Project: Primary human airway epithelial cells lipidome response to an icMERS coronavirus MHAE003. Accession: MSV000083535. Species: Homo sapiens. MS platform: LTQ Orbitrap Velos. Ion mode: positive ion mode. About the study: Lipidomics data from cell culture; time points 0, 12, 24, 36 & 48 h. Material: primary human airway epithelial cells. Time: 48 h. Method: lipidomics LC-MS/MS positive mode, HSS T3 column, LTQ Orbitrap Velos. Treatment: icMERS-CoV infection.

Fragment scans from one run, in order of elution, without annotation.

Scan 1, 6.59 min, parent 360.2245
strong (>30%): 343.329 342.407
medium (5-30%): 325.280 316.308 315.321 297.345 286.352 277.272 276.329 262.325 252.318 251.254 197.250 125.084

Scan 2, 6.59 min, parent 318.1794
strong (>30%): 301.329 171.139 168.991 113.059
medium (5-30%): 304.296 258.296 235.223 220.189 171.798 169.943 127.107 115.153 107.136 97.134

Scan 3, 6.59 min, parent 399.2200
strong (>30%): 354.157 119.049
weak (<5%): 298.184 156.138 140.143 97.028

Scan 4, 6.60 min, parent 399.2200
strong (>30%): 354.293
medium (5-30%): 381.335 298.248 297.281 263.188 119.108
weak (<5%): 355.148 339.387 245.168 215.164

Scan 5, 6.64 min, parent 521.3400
strong (>30%): 503.518 489.436 463.365 445.351 215.179
medium (5-30%): 504.437 461.340 427.261 411.301 409.373 339.273 196.204 181.222 123.153

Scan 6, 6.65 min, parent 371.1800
strong (>30%): 326.162
medium (5-30%): 354.158
weak (<5%): 287.098 283.187 255.156 255.120 195.036 119.049

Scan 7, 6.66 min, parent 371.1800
strong (>30%): 354.246 326.256
medium (5-30%): 354.890 353.289 326.901
weak (<5%): 352.356 311.329 283.315 255.203

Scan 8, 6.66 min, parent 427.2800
strong (>30%): 409.389 380.396 292.332 258.248
medium (5-30%): 410.395 395.404 382.366 369.441 367.380 353.327 295.291 269.289 235.227 140.168

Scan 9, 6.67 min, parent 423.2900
strong (>30%): 378.238 360.227 292.202
medium (5-30%): 277.177 140.143
weak (<5%): 353.230 347.251 137.096 123.117 123.080

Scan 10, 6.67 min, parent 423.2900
strong (>30%): 378.363
medium (5-30%): 406.386 405.417 379.250 365.381 364.389
weak (<5%): 391.366 387.421 377.423 363.246 350.427 336.390

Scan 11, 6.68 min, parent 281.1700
strong (>30%): 263.322
medium (5-30%): 245.258 239.228 235.235 223.265 221.251
weak (<5%): 253.312 249.199 235.919 224.282 207.216 205.232 165.180 123.155

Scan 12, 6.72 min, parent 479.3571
strong (>30%): 462.493 392.412
medium (5-30%): 461.530 460.473 447.513 434.461 421.485 393.351 364.448
weak (<5%): 403.483 402.444
